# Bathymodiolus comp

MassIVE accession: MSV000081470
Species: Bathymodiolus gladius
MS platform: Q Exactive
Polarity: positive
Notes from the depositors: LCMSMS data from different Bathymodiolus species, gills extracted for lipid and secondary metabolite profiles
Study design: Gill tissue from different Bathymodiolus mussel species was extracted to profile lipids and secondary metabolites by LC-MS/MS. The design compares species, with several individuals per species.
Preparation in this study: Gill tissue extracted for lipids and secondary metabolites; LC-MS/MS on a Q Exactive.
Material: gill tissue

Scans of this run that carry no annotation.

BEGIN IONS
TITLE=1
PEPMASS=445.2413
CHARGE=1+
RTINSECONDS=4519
360.0297 4
359.0286 22
355.2095 8
346.1913 9
345.1885 100
342.9968 3
341.0170 2
322.9522 2
313.1996 3
297.1683 2
294.9900 1
294.9565 4
287.1459 3
275.9402 1
273.1674 5
250.8947 2
229.1049 2
225.0431 3
220.8850 4
218.8689 2
208.8843 2
172.9794 5
167.0556 9
158.9637 3
149.0448 2
91.0580 19
90.9772 11
80.9484 3
73.0475 4
END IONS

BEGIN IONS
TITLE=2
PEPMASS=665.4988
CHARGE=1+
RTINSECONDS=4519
594.6889 3
580.6705 5
566.6534 2
562.6945 9
559.4879 11
558.4863 93
552.6390 6
550.6633 6
549.6823 7
548.6774 20
546.6672 6
541.4769 11
540.4755 73
536.6417 7
534.6614 8
533.6536 2
532.6541 3
530.6708 8
520.6468 3
518.6339 3
516.6527 6
500.4864 2
383.1862 2
226.9519 24
218.9213 7
216.9231 19
208.8918 3
198.9565 19
158.9642 17
148.0135 100
130.0031 24
101.9725 3
90.9772 33
82.9458 3
80.9483 12
62.9826 7
END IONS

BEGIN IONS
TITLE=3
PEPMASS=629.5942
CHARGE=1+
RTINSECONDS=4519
330.3177 2
329.3165 29
302.2878 1
301.2850 31
301.1424 3
269.2671 7
268.2636 100
241.2360 7
240.2324 95
230.9388 1
226.9515 10
218.9205 3
216.9234 7
158.9643 9
90.9772 18
82.9455 3
80.9485 9
62.9824 1
59.0498 3
END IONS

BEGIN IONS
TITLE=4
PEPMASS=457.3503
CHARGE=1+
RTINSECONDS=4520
457.3504 100
392.7584 1
357.1504 1
308.9381 1
294.9544 2
293.9485 1
275.9398 1
268.9050 1
254.9252 1
250.8942 1
220.8844 2
208.8838 1
203.8820 1
158.9641 1
129.0524 5
117.0913 1
107.9671 1
90.9772 4
80.9484 3
59.0499 3
END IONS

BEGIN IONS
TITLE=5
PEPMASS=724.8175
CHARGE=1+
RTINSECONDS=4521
622.7151 29
608.6940 19
594.6838 18
592.7007 27
590.7241 25
578.6871 26
576.7075 50
564.6775 19
562.6929 49
561.6926 18
560.6717 25
555.7880 17
549.8148 19
548.6783 27
546.6592 24
544.7943 22
541.7687 22
522.7344 27
519.7651 28
505.7495 25
504.7836 27
502.7430 43
486.7126 21
484.7343 42
482.7545 100
474.7108 22
472.6956 20
468.7390 84
456.7013 45
454.7242 73
440.7068 22
226.9515 31
216.9231 29
158.9644 24
90.9771 46
80.9484 19
END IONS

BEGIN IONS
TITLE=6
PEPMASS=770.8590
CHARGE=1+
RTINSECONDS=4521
578.7955 14
572.8224 28
564.7811 15
558.8069 14
542.7745 11
540.7996 8
530.7759 15
528.7625 10
516.7599 34
512.7662 11
510.7860 9
508.7191 8
502.7470 7
498.7494 36
497.7702 11
496.7702 81
495.7722 9
488.7282 9
484.7374 10
483.7540 11
482.7545 100
481.7573 14
480.7543 8
472.6952 11
470.7173 15
468.7383 47
467.7415 7
456.7034 8
454.7219 12
440.7076 10
226.9516 60
216.9227 15
184.0736 12
158.9643 22
90.9771 22
80.9485 10
END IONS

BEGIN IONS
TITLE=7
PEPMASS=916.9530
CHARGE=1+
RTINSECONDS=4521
526.8650 6
512.8495 14
499.8388 6
498.8387 23
484.8248 22
470.8051 33
456.7874 23
442.7731 13
440.7915 6
427.9132 16
413.8976 14
410.9063 7
409.9025 85
396.8906 6
395.8865 100
383.1828 6
381.8710 49
377.8740 7
367.8547 10
364.8669 7
364.7398 6
351.8610 20
350.8531 6
337.8445 13
333.8494 7
323.8279 11
319.8338 21
305.8199 12
226.9512 58
218.9199 6
216.9224 29
158.9641 44
146.9819 14
90.9771 70
82.9454 6
80.9485 15
END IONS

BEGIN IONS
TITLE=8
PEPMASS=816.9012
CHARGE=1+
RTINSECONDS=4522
510.7896 14
496.8920 13
496.7705 40
495.8898 100
483.8544 20
482.7551 14
481.8719 34
472.8791 18
469.8402 19
448.8210 47
446.8412 16
439.8274 16
437.8464 29
434.8069 38
432.8258 20
428.8343 20
425.8109 13
423.8324 28
420.7903 31
418.8105 14
414.8153 41
409.8157 19
406.7756 20
405.8230 13
404.7951 18
400.7991 32
390.7802 16
386.7856 44
372.7676 24
358.7537 22
226.9520 34
216.9238 29
158.9638 26
90.9772 60
80.9485 21
67.0443 21
END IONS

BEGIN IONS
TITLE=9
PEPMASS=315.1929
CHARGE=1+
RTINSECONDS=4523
270.2709 4
270.2430 7
269.2672 38
268.2646 2
255.2513 3
255.2143 6
255.1576 6
254.2483 52
254.2121 100
240.2318 7
163.0057 5
102.9489 2
84.0813 4
END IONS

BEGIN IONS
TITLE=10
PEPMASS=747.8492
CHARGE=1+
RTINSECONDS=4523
555.7865 76
554.7923 16
550.8135 7
549.8132 90
542.7676 8
541.7703 86
540.7776 8
535.7966 25
527.7557 24
523.7620 8
520.7689 9
519.7663 84
518.7748 20
517.7727 8
513.7433 7
507.7652 68
506.7581 20
505.7495 91
504.7569 8
493.7486 39
492.7471 9
491.7298 30
490.7646 9
489.7545 9
477.7183 7
462.7300 7
339.1578 18
226.9516 58
218.9205 9
216.9228 48
184.0735 7
158.9640 38
90.9772 100
82.9454 7
80.9485 35
62.9825 7
END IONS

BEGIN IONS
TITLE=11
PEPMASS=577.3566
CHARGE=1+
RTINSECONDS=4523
577.3549 100
519.3165 1
517.3378 2
505.3354 2
487.3293 3
429.2801 1
383.1825 1
345.1877 1
287.1464 1
226.9517 2
216.9227 2
198.9563 1
188.9272 1
158.9641 7
90.9772 10
82.9453 1
80.9485 3
END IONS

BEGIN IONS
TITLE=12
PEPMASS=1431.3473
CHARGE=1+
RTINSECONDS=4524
1431.3467 100
1416.3129 2
1415.3273 1
226.9513 3
216.9227 1
END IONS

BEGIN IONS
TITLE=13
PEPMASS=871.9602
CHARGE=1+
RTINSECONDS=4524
871.9628 5
735.4841 2
621.4837 2
497.8903 2
496.8913 14
495.8896 100
494.8959 9
493.8917 9
484.8558 2
483.8541 11
482.8747 5
481.8743 29
469.8354 13
467.8548 4
453.8443 4
439.8272 7
437.8473 12
425.8114 5
423.8326 17
422.8330 2
409.8177 7
405.8236 5
391.8076 2
369.9100 7
355.8948 5
339.1602 2
226.9519 14
218.9197 4
216.9225 7
198.9569 2
158.9640 12
146.9820 2
90.9772 20
86.0969 2
82.9454 2
80.9485 8
END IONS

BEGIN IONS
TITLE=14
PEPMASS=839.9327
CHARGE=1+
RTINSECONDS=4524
496.8891 19
495.8894 100
494.8956 4
493.8923 5
483.8538 26
482.8760 5
481.8742 34
469.8348 32
455.8201 10
453.8448 4
451.8624 5
439.8278 19
438.8455 4
437.8473 34
425.8129 15
424.8338 4
423.8311 29
419.8412 3
409.8170 13
405.8211 15
395.8005 15
391.8073 14
389.8248 4
381.7902 3
377.7917 3
375.8092 3
362.9277 3
226.9517 66
218.9201 4
216.9227 25
184.0735 25
158.9640 32
146.9817 3
90.9772 44
82.9456 5
80.9484 15
END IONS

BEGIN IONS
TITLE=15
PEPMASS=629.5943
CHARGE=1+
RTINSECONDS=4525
357.1484 2
330.3205 1
329.3165 26
302.2868 2
301.2848 36
301.2498 1
301.1416 1
269.2668 7
268.2635 100
241.2359 5
240.2323 85
230.9388 1
226.9517 10
218.9204 1
216.9231 9
158.9641 9
90.9771 19
89.0603 1
82.9457 3
80.9485 8
62.9825 1
59.0499 4
END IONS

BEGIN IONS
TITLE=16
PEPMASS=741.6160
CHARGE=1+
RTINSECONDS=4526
741.6115 100
736.5284 2
726.8033 2
709.5889 18
687.8657 2
542.0302 2
439.5318 2
413.2674 3
342.8689 3
341.3109 3
299.0612 3
290.2462 3
239.0939 4
226.9514 44
225.0427 4
218.9199 13
216.9227 75
206.8938 12
198.8635 2
184.0734 9
167.0553 8
158.9642 30
146.9813 2
140.0603 2
91.0575 9
90.9772 49
86.0968 3
82.9456 6
80.9483 24
73.0472 2
62.9823 4
57.0704 3
57.0340 3
END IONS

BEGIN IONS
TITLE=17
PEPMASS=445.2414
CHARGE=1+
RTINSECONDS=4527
385.2190 2
360.0305 4
359.0288 20
355.2083 6
346.1918 8
345.1882 100
342.9978 3
324.9857 2
313.1985 3
297.1674 2
294.9565 4
287.1474 3
275.9389 2
273.1680 5
229.1051 2
225.0429 3
220.8841 3
172.9794 3
167.0554 9
158.9642 3
149.0445 2
91.0578 17
90.9772 12
80.9483 3
73.0475 5
59.0499 2
END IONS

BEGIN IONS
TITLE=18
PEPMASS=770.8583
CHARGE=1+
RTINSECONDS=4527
578.7966 15
572.8202 30
564.7792 12
558.8071 17
542.7765 12
540.8007 8
530.7760 16
528.7614 10
516.7601 33
514.7531 7
512.7694 10
510.7865 9
508.7173 7
498.7513 36
497.7697 9
496.7705 83
495.7757 11
488.7277 8
484.7327 14
483.7548 10
482.7544 100
481.7555 10
480.7593 11
472.6940 12
470.7192 14
468.7389 49
467.7400 7
456.7043 9
454.7235 15
440.7075 8
226.9516 66
216.9230 19
184.0735 11
158.9643 24
90.9771 27
80.9484 8
END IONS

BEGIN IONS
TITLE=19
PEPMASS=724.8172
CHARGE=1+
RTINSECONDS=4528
622.7134 22
594.6801 24
592.7074 23
590.7242 33
578.6856 24
577.6838 21
576.7067 48
564.6716 21
562.6927 46
560.6739 28
556.7206 25
549.8170 29
548.6772 28
544.7903 35
541.7734 24
522.7307 25
519.7666 27
508.7151 24
505.7448 25
504.7815 37
502.7437 32
486.7107 24
484.7330 57
482.7548 100
474.7134 26
472.6991 27
470.7138 23
468.7381 99
456.7022 55
454.7233 90
440.7065 29
226.9513 40
216.9227 23
158.9645 27
90.9772 54
80.9483 25
END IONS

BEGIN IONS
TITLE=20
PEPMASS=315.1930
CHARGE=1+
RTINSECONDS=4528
270.2708 6
270.2430 7
269.2669 38
268.2639 6
255.2514 4
255.2154 9
255.1572 4
254.2482 54
254.2119 100
240.2319 8
163.0055 5
144.9953 4
102.9488 4
84.0813 5
62.9824 4
END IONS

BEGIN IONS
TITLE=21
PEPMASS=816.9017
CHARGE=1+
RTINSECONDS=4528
510.7859 13
496.8907 13
496.7689 32
495.8904 100
483.8522 17
482.8793 12
482.7540 16
481.8723 35
472.8777 18
469.8370 16
468.8669 11
448.8224 44
446.8418 18
439.8258 22
437.8489 23
434.8046 31
432.8236 18
428.8301 19
423.8324 24
420.7896 26
418.8111 15
414.8154 34
409.8163 17
406.7750 26
404.7959 12
400.7989 30
392.7584 12
386.7840 39
372.7695 23
358.7530 16
226.9516 34
218.9206 10
216.9228 20
158.9642 23
90.9772 47
80.9485 20
END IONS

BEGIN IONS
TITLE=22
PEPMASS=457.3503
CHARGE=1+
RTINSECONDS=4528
457.3503 100
357.1526 1
322.9533 1
308.9723 1
294.9563 2
293.9503 1
275.9395 2
268.9055 1
220.8840 2
208.8834 1
203.8810 1
158.9644 1
129.0525 4
107.9674 1
90.9772 3
82.9455 1
80.9485 3
59.0500 2
57.0707 1
END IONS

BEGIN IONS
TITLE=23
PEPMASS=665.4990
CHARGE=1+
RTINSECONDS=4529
595.6859 2
594.6862 4
580.6652 2
566.6561 2
564.6694 6
562.6939 9
559.4888 9
558.4856 74
552.6330 6
550.6550 5
549.6741 2
548.6755 17
546.6610 5
541.4763 8
540.4756 55
536.6379 4
534.6590 4
530.6622 6
520.6453 4
518.6303 5
516.6521 5
493.8925 2
437.8306 2
423.8190 2
226.9519 22
218.9197 4
216.9229 13
198.9569 11
158.9641 15
148.0134 100
130.0030 21
101.9719 2
90.9771 29
82.9455 4
80.9484 12
62.9823 5
END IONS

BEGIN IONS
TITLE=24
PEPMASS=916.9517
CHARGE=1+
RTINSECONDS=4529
580.7862 5
571.2874 5
512.8509 17
499.8409 10
498.8359 28
484.8199 25
470.8049 25
456.7870 25
454.8063 12
442.7708 10
440.7943 5
427.9130 12
413.8966 11
409.9022 79
407.9078 5
396.8897 10
395.8864 100
393.8918 5
383.1850 12
381.8704 49
377.8748 5
369.9123 5
367.8557 6
364.7409 11
351.8600 13
350.8530 5
337.8450 23
333.8500 11
323.8290 5
319.8341 16
226.9514 75
216.9226 21
158.9639 37
146.9818 14
90.9771 57
80.9483 18
END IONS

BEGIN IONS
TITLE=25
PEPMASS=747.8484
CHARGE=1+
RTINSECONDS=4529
687.4809 10
555.7853 87
549.8118 81
548.8173 9
541.7698 61
540.7817 7
537.7775 20
535.7994 24
527.7527 21
524.7622 8
523.7602 10
520.7650 18
519.7645 100
518.7739 22
513.7404 10
510.7531 8
507.7653 68
506.7576 18
505.7489 91
504.7578 11
493.7491 43
492.7446 9
491.7303 36
490.7627 21
489.7534 20
339.1577 20
226.9516 60
218.9208 9
216.9238 38
198.9572 9
164.0080 16
158.9642 54
120.9665 19
90.9771 94
82.9455 8
80.9485 39
END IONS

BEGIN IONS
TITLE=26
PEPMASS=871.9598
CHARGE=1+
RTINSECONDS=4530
735.4744 2
621.4871 4
497.8914 2
496.8924 18
495.8901 100
494.8927 12
493.8950 7
483.8536 14
482.8733 5
481.8742 34
469.8364 13
468.8589 2
467.8539 5
455.8240 5
453.8427 2
439.8282 7
437.8456 13
425.8129 2
424.8263 2
423.8322 14
409.8174 7
405.8210 7
395.8003 2
391.8050 3
383.1871 2
369.9111 5
355.8962 5
226.9515 15
216.9228 9
158.9642 9
146.9821 2
90.9772 21
86.0969 2
82.9456 2
80.9486 7
62.9826 2
END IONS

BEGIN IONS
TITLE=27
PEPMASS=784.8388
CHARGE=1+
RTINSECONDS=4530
632.3692 5
586.7985 6
581.6055 5
568.7942 8
544.7913 14
524.7666 30
523.7595 5
516.7627 6
512.7319 18
510.7491 100
509.7552 6
496.7271 39
492.7389 7
484.6943 6
482.7580 5
468.7383 5
426.8769 5
425.8812 9
424.8774 5
412.8603 5
410.2082 5
352.8996 5
240.9671 7
226.9516 56
218.9194 8
216.9230 44
185.9913 6
184.0737 67
158.9641 38
146.9824 5
90.9772 76
82.9455 10
80.9485 29
62.9825 6
59.0499 5
57.0706 5
END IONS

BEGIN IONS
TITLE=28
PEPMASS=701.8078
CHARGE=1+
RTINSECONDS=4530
622.3665 3
621.3647 4
599.7264 3
598.7322 19
597.7281 3
586.6965 13
585.7091 5
584.7176 37
583.7132 14
570.6986 13
569.6996 5
568.6856 5
566.7051 3
565.7209 3
558.6760 3
557.8157 4
541.7741 3
538.6728 4
527.7527 3
519.6216 2
512.7894 15
498.7677 4
493.7465 3
487.7428 3
383.1859 4
371.1619 3
318.9787 2
226.9517 100
218.9198 10
216.9227 24
158.9643 39
90.9771 58
82.9457 9
80.9484 25
62.9826 5
59.0500 5
END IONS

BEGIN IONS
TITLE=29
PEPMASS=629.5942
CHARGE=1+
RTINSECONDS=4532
330.3210 1
329.3158 24
302.2874 1
301.2852 31
301.1426 2
269.2671 6
268.2636 100
241.2359 6
240.2323 84
230.9387 1
226.9517 11
216.9230 7
158.9645 7
90.9772 18
82.9457 2
80.9485 9
59.0500 4
END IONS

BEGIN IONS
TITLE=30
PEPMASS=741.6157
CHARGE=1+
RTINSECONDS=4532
741.6146 100
710.5958 2
709.5931 14
427.7128 1
341.3086 1
339.1629 1
299.0630 1
274.8826 1
264.1701 1
236.8608 1
226.9515 15
218.9211 2
216.9230 24
206.8939 2
197.1633 1
184.0734 2
167.0561 3
158.9640 10
149.0455 1
146.9812 1
91.0579 1
90.9771 19
82.9454 1
80.9486 9
62.9825 1
57.0705 1
END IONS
